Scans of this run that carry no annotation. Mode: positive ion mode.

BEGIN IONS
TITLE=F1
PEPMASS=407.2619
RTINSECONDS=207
129.102 999
120.079 677
136.077 409
186.126 320
231.146 317
407.267 222
207.113 221
110.073 198
258.163 185
248.176 177
259.134 165
276.164 164
279.168 152
132.079 138
END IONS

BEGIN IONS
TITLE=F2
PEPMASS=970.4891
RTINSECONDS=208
752.383 999
753.378 447
655.329 242
754.397 119
970.485 112
656.336 97
229.157 72
316.163 68
558.270 63
219.109 59
195.116 57
512.276 54
363.199 51
455.255 45
END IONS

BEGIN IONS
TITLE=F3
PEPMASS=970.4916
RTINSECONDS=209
752.385 999
753.388 495
655.330 225
970.494 127
656.333 117
229.152 109
754.394 83
363.198 74
316.158 62
558.273 59
413.212 53
126.054 51
219.114 50
968.505 49
END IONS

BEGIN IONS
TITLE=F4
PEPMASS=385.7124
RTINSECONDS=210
237.133 999
350.216 576
220.109 412
203.101 408
166.061 314
110.071 210
209.141 195
251.151 167
238.135 154
129.102 153
223.156 141
351.223 134
159.089 105
136.075 88
END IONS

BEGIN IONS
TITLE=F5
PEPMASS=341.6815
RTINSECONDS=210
130.063 999
159.094 957
228.101 884
120.077 692
129.102 392
222.106 361
110.069 341
170.060 318
132.083 315
221.127 284
158.086 281
327.077 254
121.065 246
226.130 227
END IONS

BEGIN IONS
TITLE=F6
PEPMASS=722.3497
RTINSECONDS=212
187.108 999
371.193 341
440.283 257
120.080 240
185.092 151
205.097 131
274.138 110
177.102 84
352.162 78
188.109 78
441.290 70
332.156 61
518.263 60
157.097 56
END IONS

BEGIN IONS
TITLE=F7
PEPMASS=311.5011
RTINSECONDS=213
296.136 999
225.096 920
110.069 638
181.107 456
209.101 320
297.142 228
152.081 213
120.083 192
192.078 168
203.106 162
226.105 153
197.105 149
213.063 135
294.132 125
END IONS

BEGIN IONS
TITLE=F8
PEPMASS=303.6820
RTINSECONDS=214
126.021 999
185.106 429
121.064 185
129.101 102
127.024 75
120.080 60
197.124 57
186.107 54
110.069 54
130.082 53
301.187 53
108.012 50
148.118 46
240.166 45
END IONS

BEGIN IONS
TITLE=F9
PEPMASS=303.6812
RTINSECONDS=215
126.021 999
185.108 282
121.064 145
108.010 101
239.167 79
301.193 69
186.114 64
130.062 62
120.080 54
133.097 50
105.072 43
128.016 42
156.073 42
257.157 41
END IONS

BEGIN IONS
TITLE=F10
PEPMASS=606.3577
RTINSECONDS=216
606.359 999
481.349 107
561.334 89
120.079 68
482.341 55
227.172 34
110.070 32
215.134 30
184.081 29
268.163 28
251.139 27
129.102 24
436.326 24
482.308 24
END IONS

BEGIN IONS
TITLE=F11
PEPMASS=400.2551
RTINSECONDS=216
226.154 999
185.164 822
120.080 651
129.103 585
325.225 347
323.207 297
187.107 270
110.073 266
183.143 210
195.115 187
116.068 179
114.064 171
136.073 164
231.126 163
END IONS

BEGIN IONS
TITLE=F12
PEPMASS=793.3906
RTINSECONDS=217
187.107 999
371.192 572
120.080 303
276.131 259
372.196 178
793.388 142
423.204 92
185.093 89
395.204 85
277.140 82
332.156 80
171.117 77
353.185 72
274.134 72
END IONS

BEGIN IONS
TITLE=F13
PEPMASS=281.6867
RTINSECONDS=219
126.021 999
241.116 215
108.008 73
128.014 52
120.082 46
214.084 40
END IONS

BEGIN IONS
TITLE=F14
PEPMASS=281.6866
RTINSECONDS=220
126.021 999
241.116 410
170.096 328
280.165 193
120.077 169
108.011 151
198.128 141
214.088 135
266.183 115
252.167 111
223.099 99
238.152 96
129.082 91
121.075 89
END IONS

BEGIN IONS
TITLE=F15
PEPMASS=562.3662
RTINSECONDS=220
562.365 999
436.289 387
120.077 194
437.344 168
136.079 143
201.123 138
219.129 119
437.296 108
187.141 106
229.156 99
213.124 97
440.278 89
129.105 85
227.106 84
END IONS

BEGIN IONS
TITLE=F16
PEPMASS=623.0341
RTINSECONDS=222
540.006 999
623.031 888
477.990 415
558.018 295
393.969 241
455.986 234
475.993 199
415.973 175
331.954 135
541.012 135
413.979 130
351.959 86
373.964 72
457.979 66
END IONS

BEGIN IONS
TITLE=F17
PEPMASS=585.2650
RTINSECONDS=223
585.263 999
460.248 385
159.092 210
120.081 192
461.248 157
110.068 146
286.135 139
229.151 127
338.116 119
237.133 114
185.168 110
164.075 107
158.057 106
460.205 103
END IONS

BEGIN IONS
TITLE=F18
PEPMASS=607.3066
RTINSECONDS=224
607.305 999
482.282 189
483.283 80
120.078 76
136.076 76
185.168 69
201.121 62
482.224 51
217.157 50
226.119 43
211.146 40
167.068 39
270.146 36
169.099 34
END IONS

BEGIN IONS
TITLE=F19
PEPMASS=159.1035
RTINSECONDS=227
128.064 999
154.062 715
105.034 545
156.075 528
END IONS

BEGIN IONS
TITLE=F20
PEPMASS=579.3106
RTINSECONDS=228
576.319 999
577.318 794
451.303 352
450.299 190
452.306 100
579.309 65
575.311 61
END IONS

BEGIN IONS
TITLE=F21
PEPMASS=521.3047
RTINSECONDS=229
521.302 999
396.285 362
397.289 115
120.082 58
170.062 53
136.077 46
180.140 40
251.126 39
258.155 38
228.110 37
191.069 36
504.253 36
398.305 34
241.102 32
END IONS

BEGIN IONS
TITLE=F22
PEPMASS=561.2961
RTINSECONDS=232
561.297 999
436.277 322
159.094 156
114.065 145
170.059 140
296.118 106
313.131 103
437.274 95
187.140 94
136.077 90
120.077 88
199.185 87
276.130 82
201.122 80
END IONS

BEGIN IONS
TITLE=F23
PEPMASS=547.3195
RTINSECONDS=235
547.325 999
126.021 263
478.264 206
422.313 196
229.154 194
120.081 157
423.316 151
424.293 150
208.063 139
173.131 137
163.103 114
175.117 107
203.143 106
237.127 97
END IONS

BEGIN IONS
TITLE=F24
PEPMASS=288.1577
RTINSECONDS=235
126.021 999
121.065 231
260.106 199
229.137 183
120.079 165
270.131 161
233.141 138
225.112 110
144.079 107
244.122 107
242.092 98
180.092 87
188.141 85
133.106 83
END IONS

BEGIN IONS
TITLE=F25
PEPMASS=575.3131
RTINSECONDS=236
575.313 999
450.301 275
451.306 86
229.154 33
449.320 28
452.301 18
120.081 14
234.150 13
233.140 11
END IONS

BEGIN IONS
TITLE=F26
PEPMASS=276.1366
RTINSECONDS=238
276.140 999
232.112 827
233.114 255
105.072 105
235.082 95
157.074 77
130.087 68
168.082 63
187.093 63
202.082 62
257.113 60
158.092 58
234.112 57
110.073 55
END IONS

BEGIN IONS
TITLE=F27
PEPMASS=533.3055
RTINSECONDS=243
410.252 999
148.001 679
126.022 676
335.230 513
408.299 474
408.270 401
208.064 386
336.246 368
353.244 363
462.269 360
390.283 289
460.251 285
409.295 267
193.090 251
END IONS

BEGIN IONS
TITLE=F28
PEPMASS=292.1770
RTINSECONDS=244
222.102 999
292.179 594
223.105 213
END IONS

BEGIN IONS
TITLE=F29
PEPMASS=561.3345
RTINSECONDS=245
561.335 999
436.320 807
437.328 215
558.247 168
129.105 134
218.051 133
126.020 128
201.125 126
227.179 123
436.256 118
279.161 108
219.104 105
418.310 103
438.326 101
END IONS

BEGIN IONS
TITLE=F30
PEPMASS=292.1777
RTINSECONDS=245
222.103 999
292.177 621
223.101 178
290.211 108
222.057 74
95.046 55
290.151 55
232.115 53
126.021 44
225.111 44
180.076 42
201.140 42
END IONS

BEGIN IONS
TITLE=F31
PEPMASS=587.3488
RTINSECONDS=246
587.352 999
462.335 336
463.341 101
461.359 33
183.152 32
464.346 29
148.004 28
585.312 25
520.267 24
584.331 19
464.293 19
211.146 18
558.030 16
569.354 16
END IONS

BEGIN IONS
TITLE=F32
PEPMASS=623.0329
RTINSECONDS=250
540.008 999
623.033 880
477.990 373
558.019 327
393.970 267
475.994 239
620.327 231
455.986 192
413.975 187
415.970 144
541.011 114
331.954 106
607.318 85
621.325 84
END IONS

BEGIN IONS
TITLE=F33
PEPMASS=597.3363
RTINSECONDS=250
597.336 999
472.321 181
473.325 63
474.328 12
471.337 11
595.318 8
END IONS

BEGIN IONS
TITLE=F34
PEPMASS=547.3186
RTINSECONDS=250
547.321 999
422.303 716
423.304 194
404.296 169
421.320 107
532.235 96
529.287 94
227.140 55
422.216 55
405.299 54
161.123 52
337.248 51
492.278 50
338.248 49
END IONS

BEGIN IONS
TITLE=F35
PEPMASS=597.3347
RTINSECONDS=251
597.336 999
472.320 216
473.323 77
595.324 16
474.325 15
256.169 15
255.163 12
126.020 11
471.319 10
END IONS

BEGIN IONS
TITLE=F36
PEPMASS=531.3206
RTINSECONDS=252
531.323 999
406.309 337
407.310 103
478.264 34
353.248 23
460.255 22
335.235 22
478.232 21
405.324 20
436.252 18
189.156 16
208.065 15
END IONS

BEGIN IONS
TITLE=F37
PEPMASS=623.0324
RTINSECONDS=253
540.007 999
623.032 991
477.989 334
558.017 319
393.971 227
475.994 188
455.989 172
413.975 155
415.971 141
331.954 138
541.007 133
620.320 95
289.938 62
457.983 58
END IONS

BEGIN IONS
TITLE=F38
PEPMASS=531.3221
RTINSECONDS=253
531.324 999
406.311 351
462.264 311
337.250 145
126.022 143
353.249 117
407.315 87
460.261 83
208.062 81
335.233 80
478.261 75
529.299 70
199.145 69
371.268 67
END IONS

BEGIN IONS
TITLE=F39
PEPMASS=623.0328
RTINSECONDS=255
540.005 999
623.033 963
477.985 355
558.015 348
475.993 228
393.970 185
455.988 173
413.977 141
415.973 123
541.008 114
331.952 105
351.958 77
457.983 57
289.941 56
END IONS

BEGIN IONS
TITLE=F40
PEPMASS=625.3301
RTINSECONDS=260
622.028 999
623.031 316
540.006 175
477.988 62
558.016 60
625.326 57
541.010 50
393.968 48
475.991 44
END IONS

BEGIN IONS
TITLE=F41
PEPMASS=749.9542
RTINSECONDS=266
464.281 999
465.285 301
482.292 123
466.283 92
END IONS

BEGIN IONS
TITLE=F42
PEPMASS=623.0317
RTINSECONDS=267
623.033 999
540.006 976
477.989 393
558.017 331
475.994 240
393.971 208
455.987 206
413.978 153
415.972 142
331.953 122
351.959 113
541.007 111
289.943 61
457.983 60
END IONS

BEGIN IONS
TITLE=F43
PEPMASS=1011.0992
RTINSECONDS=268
464.281 999
522.286 858
482.293 428
465.286 283
523.289 269
500.306 153
483.294 111
466.280 101
524.287 84
504.276 82
999.602 82
501.301 46
484.293 44
1000.618 43
END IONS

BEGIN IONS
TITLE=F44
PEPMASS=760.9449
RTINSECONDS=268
464.282 999
522.285 594
504.275 281
465.284 251
486.264 235
523.289 162
482.292 156
466.281 89
505.280 84
487.267 72
524.282 53
END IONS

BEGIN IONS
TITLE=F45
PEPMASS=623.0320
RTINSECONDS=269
540.006 999
623.032 934
477.989 382
558.017 339
475.994 241
393.970 228
455.987 216
413.977 170
415.973 154
331.953 135
541.010 129
351.959 95
457.983 71
289.943 70
END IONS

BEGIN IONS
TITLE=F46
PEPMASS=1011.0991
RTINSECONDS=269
464.281 999
522.284 889
482.292 428
523.290 318
465.284 259
500.305 186
483.297 130
524.288 106
504.278 100
999.610 95
466.282 82
1000.607 59
501.306 52
END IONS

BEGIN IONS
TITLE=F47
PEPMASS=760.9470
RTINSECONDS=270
464.281 999
522.285 659
504.275 360
465.287 334
486.267 278
523.291 209
482.289 158
466.283 109
524.284 94
505.275 82
487.262 64
483.292 55
END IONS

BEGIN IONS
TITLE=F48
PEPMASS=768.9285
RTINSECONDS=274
464.281 999
465.283 257
522.286 187
466.275 94
504.268 82
482.296 77
486.261 74
502.226 58
523.288 55
464.193 50
339.267 50
END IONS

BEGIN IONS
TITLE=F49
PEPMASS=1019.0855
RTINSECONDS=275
464.282 999
522.285 729
482.290 455
465.283 288
500.303 187
523.290 182
483.299 114
466.283 99
999.612 80
501.304 72
524.290 62
504.276 61
1000.602 53
484.300 48
END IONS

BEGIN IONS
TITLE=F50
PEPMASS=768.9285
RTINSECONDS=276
464.281 999
465.285 309
522.288 210
504.276 91
466.285 81
482.296 73
486.269 70
502.234 58
523.296 55
END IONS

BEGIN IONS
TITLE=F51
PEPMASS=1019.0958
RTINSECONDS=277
464.282 999
522.286 770
482.293 404
465.283 293
523.290 245
500.303 170
483.297 146
504.281 101
1000.611 95
999.601 92
466.280 79
501.312 72
484.289 54
524.281 46
END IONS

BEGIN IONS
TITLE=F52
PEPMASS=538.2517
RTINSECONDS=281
538.250 999
520.246 297
502.219 47
502.244 46
217.095 34
503.227 34
521.241 34
230.035 30
203.155 30
535.290 29
256.072 27
147.115 26
114.034 25
321.246 25
END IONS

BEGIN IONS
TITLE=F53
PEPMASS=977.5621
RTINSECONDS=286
478.260 999
464.281 723
479.264 271
465.283 192
500.247 165
353.245 102
480.266 87
466.284 69
482.292 66
335.236 65
460.256 63
501.251 48
208.062 40
END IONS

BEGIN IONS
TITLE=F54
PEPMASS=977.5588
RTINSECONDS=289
478.260 999
464.281 704
500.237 291
465.279 247
479.264 245
480.251 104
482.295 93
353.248 90
501.245 77
354.247 64
466.282 57
502.249 44
522.274 41
END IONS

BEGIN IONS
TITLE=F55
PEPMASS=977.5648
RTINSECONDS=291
478.261 999
464.280 624
500.243 470
479.264 253
501.250 219
465.281 206
353.250 161
480.262 93
482.303 61
466.277 61
335.234 56
460.254 55
502.244 49
522.287 41
END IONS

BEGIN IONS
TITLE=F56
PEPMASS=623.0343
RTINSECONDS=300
540.006 999
623.032 899
477.991 387
558.017 314
393.971 223
475.995 206
455.986 173
413.977 146
541.005 125
415.973 115
331.954 113
351.957 104
353.954 78
457.986 68
END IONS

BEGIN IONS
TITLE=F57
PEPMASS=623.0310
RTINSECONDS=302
540.005 999
623.033 972
477.988 353
558.017 288
393.969 223
455.986 220
475.992 176
413.978 153
415.973 149
541.005 116
331.955 75
351.958 74
289.944 64
457.979 59
END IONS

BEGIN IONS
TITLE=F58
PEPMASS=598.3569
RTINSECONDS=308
518.397 999
598.351 672
500.385 659
501.387 499
519.399 439
383.325 132
502.371 125
500.314 119
520.391 107
498.364 89
520.340 86
201.159 83
384.339 71
502.409 66
END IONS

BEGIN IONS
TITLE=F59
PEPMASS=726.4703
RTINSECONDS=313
245.185 999
246.190 197
708.448 151
464.275 114
339.251 77
199.176 73
246.164 58
354.187 51
465.281 51
201.164 50
452.342 45
382.203 43
409.220 42
247.145 41
END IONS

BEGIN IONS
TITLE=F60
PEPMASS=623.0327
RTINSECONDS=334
540.005 999
623.029 882
477.989 386
558.015 315
455.991 206
393.970 182
475.989 157
331.953 129
413.974 129
415.968 125
351.954 98
541.004 87
289.944 86
478.995 63
END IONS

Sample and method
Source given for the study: animalia
Acquired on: maXis
Preparation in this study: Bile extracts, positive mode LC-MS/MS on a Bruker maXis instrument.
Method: positive mode LC-MS/MS, maXis
Material: bile
Title: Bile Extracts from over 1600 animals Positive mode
